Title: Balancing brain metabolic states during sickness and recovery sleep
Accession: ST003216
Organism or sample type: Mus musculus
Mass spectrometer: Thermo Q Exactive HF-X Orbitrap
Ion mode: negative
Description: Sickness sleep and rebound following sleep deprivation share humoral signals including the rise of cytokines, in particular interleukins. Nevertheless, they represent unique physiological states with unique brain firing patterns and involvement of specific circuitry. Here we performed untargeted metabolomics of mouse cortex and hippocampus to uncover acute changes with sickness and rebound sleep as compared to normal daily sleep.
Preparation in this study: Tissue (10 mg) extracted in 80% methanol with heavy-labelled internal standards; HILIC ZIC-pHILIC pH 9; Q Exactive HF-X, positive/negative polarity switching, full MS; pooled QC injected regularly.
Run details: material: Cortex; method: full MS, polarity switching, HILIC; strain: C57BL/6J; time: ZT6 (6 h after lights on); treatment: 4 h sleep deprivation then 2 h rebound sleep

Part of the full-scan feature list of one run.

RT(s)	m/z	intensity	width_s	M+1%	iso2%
300	133.052	4.2e5	5	-	-
300	163.062	4.2e5	6	-	-
300	110.036	4.1e5	5	-	-
300	107.044	3.8e5	7	-	-
300	134.036	3.5e5	5	-	-
300	105.046	3.0e5	6	-	-
300	150.067	2.9e5	5	-	-
301	174.099	3.6e6	6	-	-
301	129.092	2.7e6	12	-	-
301	73.029	2.3e6	16	-	-
301	174.041	1.4e6	27	-	-
301	115.040	9.5e5	12	-	-
301	93.001	9.0e5	11	-	-
302	138.020	3.6e6	17	-	-
302	143.108	3.5e6	12	-	-
302	219.175	3.4e6	314	-	-
302	328.045	2.0e6	31	11	-
302	166.994	1.4e6	52	-	-
303	217.083	1.3e6	8	-	-
305	173.095	6.6e5	5	-	-
305	121.052	3.3e5	14	-	-
306	193.072	8.4e5	7	-	-
306	112.986	7.9e5	7	-	-
306	132.057	5.8e5	8	-	-
308	129.019	3.7e6	9	-	-
309	322.114	4.7e5	33	14	-
310	217.083	2.0e6	7	10	-
310	146.046	1.5e6	12	-	-
311	75.009	1.2e6	34	-	-
311	93.001	9.5e5	11	-	-
312	173.095	1.2e6	15	-	-
312	193.072	1.1e6	12	9	-
312	135.945	8.9e5	12	-	-
312	156.075	3.9e5	17	-	-
313	101.061	4.6e6	15	-	-
313	107.036	1.0e6	9	-	-
313	163.062	4.0e5	10	-	-
313	148.052	3.2e5	9	-	-
314	121.029	4.5e6	27	-	-
314	217.083	2.4e6	20	9	-
314	189.040	1.1e6	25	11	-
314	109.041	8.5e5	16	-	-
314	112.985	8.0e5	5	-	-
314	151.040	6.7e5	25	-	-
314	76.970	5.9e5	16	-	-
317	85.029	1.1e6	5	-	-
318	73.029	2.2e6	5	-	-
318	146.046	1.4e6	19	-	-
318	115.040	9.7e5	48	-	-
319	135.031	1.5e6	6	-	-
319	187.072	1.2e6	10	-	-
320	89.024	2.1e6	76	-	-
320	85.029	1.1e6	12	-	-
321	138.020	3.6e6	31	-	-
321	76.970	5.8e5	6	-	-
321	96.977	4.2e5	23	-	-
322	174.041	1.3e6	80	-	-
325	73.029	2.2e6	10	-	-
325	235.082	1.7e6	33	-	-
325	135.945	8.3e5	12	-	-
326	129.019	4.2e6	11	-	-
326	112.986	6.9e5	5	-	-
328	112.986	8.3e5	16	-	-
329	94.990	3.0e5	7	-	-
331	109.041	1.1e6	5	-	-
331	85.029	1.0e6	5	-	-
331	132.057	6.8e5	5	-	-
331	107.036	6.7e5	5	-	-
331	120.057	3.8e5	5	-	-
331	105.046	3.2e5	5	-	-
331	145.052	2.9e5	6	-	-
335	129.092	2.7e6	20	-	-
335	85.029	1.1e6	8	-	-
336	129.019	4.1e6	19	-	-
336	187.072	1.9e6	31	9	-
336	199.170	1.0e6	129	-	-
338	75.009	5.6e5	110	-	-
339	101.061	4.6e6	7	-	-
339	73.029	2.3e6	35	-	-
339	76.970	6.8e5	28	-	-
340	143.108	3.7e6	39	-	-
340	96.970	1.6e6	33	-	-
340	84.009	1.2e6	114	-	-
340	135.945	7.5e5	119	-	-
340	94.990	3.1e5	14	-	-
343	106.041	2.9e6	8	-	-
343	112.986	8.3e5	35	-	-
343	107.036	5.4e5	5	-	-
343	132.057	3.4e5	7	-	-
344	85.029	1.0e6	12	-	-
344	130.087	7.5e5	7	-	-
344	123.022	3.8e5	16	-	-
344	254.698	3.3e5	28	-	-
345	137.104	8.8e5	7	-	-
346	80.917	1.5e6	11	-	-
346	166.994	1.2e6	28	4	-
346	199.038	6.9e5	10	-	-
347	78.919	1.3e6	17	-	-
348	101.061	4.6e6	23	-	-
348	95.980	7.5e5	102	-	-
348	117.019	5.6e5	20	-	-
348	123.021	4.6e5	5	-	-
348	140.919	4.5e5	20	-	-
348	142.917	4.4e5	20	-	-
351	130.087	3.7e6	6	-	-
351	151.040	6.9e5	33	-	-
351	174.957	4.3e5	24	-	-
352	123.022	4.5e5	6	-	-
353	101.061	4.1e6	5	-	-
355	93.034	4.1e6	19	-	-
355	270.946	7.9e5	19	9	101
355	320.092	3.9e5	20	17	-
357	138.020	3.6e6	10	-	-
357	102.056	7.1e5	17	-	-
357	132.030	5.9e5	26	-	-
359	143.108	3.5e6	14	-	-
359	129.092	2.6e6	15	-	-
359	169.098	1.1e6	56	-	-
359	270.102	3.3e5	23	-	-
360	174.957	6.4e5	10	-	-
360	136.101	4.7e5	12	-	-
361	96.970	1.6e6	19	-	-
361	123.022	5.8e5	12	-	-
361	178.072	5.0e5	16	-	-
361	264.109	4.3e5	16	11	-
362	106.041	2.9e6	9	-	-
362	95.980	8.2e5	14	-	-
362	155.046	5.1e5	21	-	-
362	116.072	4.1e5	19	-	-
363	109.041	1.5e6	6	4	-
363	132.057	1.4e6	3	-	-
363	121.052	1.0e6	3	-	-
363	148.052	7.3e5	5	-	-
363	163.062	6.9e5	6	-	-
363	91.030	6.8e5	6	-	-
363	134.036	5.7e5	3	-	-
363	122.036	5.6e5	7	-	-
363	133.052	5.3e5	3	-	-
363	120.057	5.0e5	6	-	-
363	145.052	4.6e5	7	-	-
363	136.052	4.5e5	6	-	-
363	147.068	4.3e5	5	-	-
363	124.051	4.0e5	6	-	-
363	177.078	3.7e5	8	-	-
363	150.067	3.6e5	6	-	-
363	130.041	3.5e5	7	-	-
363	118.041	3.5e5	6	-	-
363	202.108	3.3e5	18	14	-
363	105.046	3.2e5	6	-	-
365	76.970	7.3e5	17	-	-
366	143.108	3.5e6	26	-	-
366	73.029	2.3e6	7	-	-
368	96.970	1.6e6	6	-	-
368	121.051	2.8e5	14	-	-
369	107.036	1.9e6	5	-	-
369	121.052	6.3e5	7	-	-
369	132.057	6.2e5	5	-	-
369	148.052	3.3e5	7	-	-
369	82.041	3.3e5	5	-	-
369	136.052	3.0e5	5	-	-
371	157.123	4.6e6	5	-	-
371	123.022	5.5e5	12	-	-
372	121.029	4.4e6	23	-	-
372	129.092	2.6e6	11	-	-
372	76.970	7.6e5	6	-	-
372	172.958	5.5e5	51	-	-
372	317.100	3.5e5	29	-	-
373	115.040	9.3e5	9	-	-
373	174.957	7.2e5	12	-	-
376	101.061	4.6e6	15	-	-
376	254.015	3.3e5	37	-	-
377	87.045	3.7e6	77	-	-
377	95.980	8.9e5	18	-	-
377	93.001	8.5e5	24	-	-
378	173.009	9.5e5	23	-	-
378	147.030	9.2e5	26	-	-
379	135.031	1.2e6	11	6	-
379	478.161	5.6e5	11	-	-
381	107.036	3.0e6	7	-	-
381	106.041	1.5e6	5	-	-
381	132.057	1.1e6	5	-	-
381	109.041	1.1e6	5	-	-
381	148.052	6.2e5	7	-	-
381	136.052	5.1e5	7	-	-
381	82.041	4.6e5	5	-	-
381	133.052	4.1e5	9	-	-
381	134.036	3.6e5	9	-	-
381	150.067	3.5e5	6	-	-
381	108.020	3.4e5	5	-	-
381	135.045	2.9e5	115	-	-
382	138.020	3.7e6	9	-	-
383	73.029	2.1e6	8	-	-
383	148.044	1.0e6	5	-	-
383	76.970	8.9e5	10	-	-
383	391.065	6.5e5	23	-	-
383	78.959	4.7e5	8	-	-
383	410.126	3.5e5	26	-	-
383	380.989	3.4e5	23	-	-
383	350.109	2.9e5	24	-	-
385	87.009	7.1e5	32	-	-
385	151.040	7.0e5	62	-	-
385	105.019	5.4e5	34	-	-
385	303.011	3.0e5	27	-	-
386	169.098	7.6e5	73	-	-
387	154.057	3.9e6	6	-	-
387	115.040	9.3e5	14	-	-
387	132.057	2.9e5	6	-	-
388	96.970	2.6e6	20	-	-
388	148.044	2.5e6	6	5	4
388	147.030	1.2e6	10	-	-
388	170.997	7.7e5	92	-	-
388	102.056	7.5e5	66	-	-
388	96.977	6.7e5	77	-	-
389	173.009	1.5e6	16	-	-
389	76.970	9.1e5	17	-	-
389	111.009	8.7e5	100	-	-
389	123.022	6.3e5	20	-	-
390	138.020	3.7e6	17	-	-
390	73.029	2.2e6	11	-	-
390	163.061	1.5e6	11	6	-
390	152.996	9.4e5	28	-	-
391	98.967	1.3e6	5	-	-
391	208.935	8.1e5	5	-	-
391	101.024	7.6e5	58	-	-
391	142.998	4.9e5	20	-	-
392	226.012	2.8e5	7	-	-
394	93.001	8.8e5	8	-	-
395	135.030	4.0e6	6	-	-
395	78.959	4.9e5	25	-	-
396	89.024	1.7e6	15	-	-
396	372.971	8.2e5	75	-	-
396	173.057	4.1e5	12	-	-
397	115.040	9.4e5	14	-	-
398	121.029	4.3e6	38	-	-
398	174.041	1.1e6	16	-	-
398	174.957	1.1e6	5	-	-
399	196.065	1.6e6	9	-	-
399	258.075	5.1e5	12	9	32
399	222.098	4.6e5	12	-	-
400	147.030	1.3e6	8	-	-
402	226.012	3.5e5	9	-	-
403	174.957	1.1e6	5	-	-
404	208.986	3.1e6	10	-	-
404	76.970	8.2e5	21	-	-
405	196.065	2.0e6	6	-	-
405	94.990	4.1e5	23	-	-
406	101.061	4.3e6	8	-	-
406	138.020	3.6e6	8	-	-
406	165.019	1.1e6	44	11	-
406	187.097	6.2e5	9	-	-
407	173.009	1.7e6	14	-	-
407	96.977	6.8e5	7	-	-
408	89.024	1.7e6	24	-	-
408	87.009	1.0e6	23	-	-
409	203.083	2.9e6	9	12	3
409	174.957	1.6e6	11	-	-
409	92.928	8.4e5	11	-	-
409	94.925	5.5e5	11	-	-
411	242.078	7.7e5	10	9	-
411	189.004	6.9e5	26	-	-
412	181.029	1.2e6	6	-	-
412	239.004	1.1e6	9	-	-
412	316.981	6.5e5	10	-	-
412	334.991	4.0e5	10	-	-
413	129.092	2.3e6	11	-	-
413	117.019	7.1e5	71	-	-
413	178.054	6.0e5	24	-	-
413	278.055	5.6e5	10	-	-
414	101.061	4.1e6	10	-	-
414	138.020	3.3e6	8	-	-
414	196.065	2.7e6	14	6	5
414	248.054	2.0e6	24	7	-
414	87.009	1.1e6	6	-	-
414	174.041	1.1e6	17	-	-
414	198.954	4.5e5	80	-	-
414	212.023	4.4e5	8	-	-
415	115.040	9.2e5	15	-	-
415	189.040	6.6e5	8	-	-
415	132.868	4.5e5	28	-	-
416	173.009	3.5e6	8	6	-
416	147.030	2.2e6	16	-	-
416	256.059	2.0e6	12	9	36
416	92.928	1.2e6	7	-	-
416	123.022	6.0e5	33	-	-
416	293.997	3.5e5	20	-	-
416	228.009	3.3e5	19	-	-
416	134.865	3.0e5	26	-	-
417	243.062	2.9e6	9	10	-
417	210.932	2.2e6	18	-	-
417	174.957	1.5e6	16	-	-
417	215.033	1.1e6	18	7	35
417	330.919	1.1e6	16	25	49
417	312.908	9.8e5	21	23	53
417	130.957	8.8e5	10	-	-
417	258.921	8.2e5	19	-	-
417	286.912	8.0e5	17	-	-
417	232.925	5.8e5	20	-	-
417	70.946	4.6e5	12	-	-
417	276.931	4.6e5	23	-	-
417	288.909	3.6e5	12	-	-
417	188.093	3.5e5	41	-	-
417	329.922	3.1e5	14	-	-
417	153.031	3.0e5	10	-	-
418	87.009	1.3e6	5	-	-
418	209.934	5.2e5	12	14	42
418	72.943	3.9e5	10	-	-
418	211.039	3.4e5	10	-	-
418	132.954	3.1e5	14	-	-
420	294.993	1.2e6	21	6	-
420	142.998	1.1e6	23	6	-
420	226.012	8.7e5	20	9	-
420	258.075	2.9e5	8	-	-
421	317.099	1.9e6	8	12	-
421	134.895	7.6e5	21	-	-
421	99.009	6.4e5	69	-	-
421	139.016	3.8e5	11	-	-
421	269.055	3.4e5	9	-	-
422	252.066	8.9e5	14	-	-
422	145.014	7.5e5	98	-	-
423	101.061	4.2e6	5	-	-
423	157.123	4.1e6	9	-	-
423	129.092	2.3e6	7	-	-
425	122.085	4.5e6	6	-	-
425	138.020	3.5e6	9	-	-
426	242.080	3.4e5	9	-	-
427	157.123	4.5e6	19	-	-
427	73.029	2.2e6	31	-	-
427	84.009	1.2e6	79	-	-
427	95.980	1.1e6	52	-	-
427	76.970	9.2e5	7	-	-
427	123.902	4.3e5	27	-	-
429	101.061	4.3e6	6	-	-
429	174.957	1.8e6	11	-	-
429	89.024	1.6e6	17	4	-
429	174.041	1.0e6	57	-	-
429	115.040	8.7e5	8	9	-
429	117.075	3.2e5	9	-	-
430	138.020	3.7e6	8	-	-
430	87.045	3.4e6	63	-	-
430	336.898	4.6e5	70	23	-
431	121.029	4.4e6	7	-	-
431	333.096	1.1e6	10	10	-
431	168.050	6.3e5	76	-	-
432	111.020	5.5e5	6	-	-
433	151.061	1.5e6	12	4	-
433	152.996	8.6e5	8	-	-
434	172.958	1.3e6	12	-	-
434	377.142	3.4e5	31	-	-
435	287.052	9.9e5	9	-	-
435	156.946	4.7e5	6	-	-
437	121.029	4.3e6	9	-	-
437	96.970	2.1e6	29	-	-
437	114.056	1.2e6	5	-	-
437	120.070	1.2e6	5	-	-
437	76.970	9.0e5	8	-	-
437	102.056	6.4e5	40	-	-
438	143.108	3.3e6	11	-	-
438	129.092	2.6e6	16	-	-
438	185.012	5.0e5	9	-	-
438	94.990	4.0e5	8	-	-
438	316.981	3.4e5	10	-	-
438	239.004	3.2e5	9	-	-
439	138.020	3.7e6	9	-	-
439	174.957	2.0e6	8	-	-
439	171.139	1.6e6	72	-	-
439	209.030	7.8e5	40	-	-
440	94.991	4.9e5	8	-	-
441	139.984	1.3e6	11	-	-
442	120.070	3.4e6	9	-	-
442	114.056	3.4e6	7	5	-
442	147.030	2.7e6	20	-	-
442	129.092	2.5e6	6	-	-
442	123.045	1.0e6	11	-	-
443	156.946	5.4e5	8	-	-
446	121.029	4.4e6	10	-	-
446	211.001	3.1e6	8	6	-
447	165.040	2.5e6	17	5	-
447	174.957	2.2e6	6	-	-
447	78.959	5.3e5	42	-	-
450	101.061	4.1e6	8	-	-
451	95.980	1.1e6	23	-	-
451	115.040	9.2e5	25	-	-
452	147.030	3.7e6	10	-	-
452	138.020	3.7e6	10	-	-
452	167.021	2.9e6	6	4	-
452	129.092	2.5e6	8	-	-
452	172.958	1.3e6	12	-	-
452	151.040	6.9e5	23	-	-
452	156.946	6.5e5	9	-	-
452	172.901	4.6e5	89	-	-
454	101.061	4.4e6	9	-	-
454	197.022	1.9e6	9	4	-
454	96.977	6.6e5	93	-	-
454	116.928	5.1e5	67	-	-
454	194.906	3.4e5	35	-	-
455	185.012	1.7e6	9	5	4
455	78.959	5.5e5	19	-	-
456	245.043	3.7e6	3	-	-
456	282.084	1.9e6	10	10	-
456	283.030	3.2e5	12	-	-
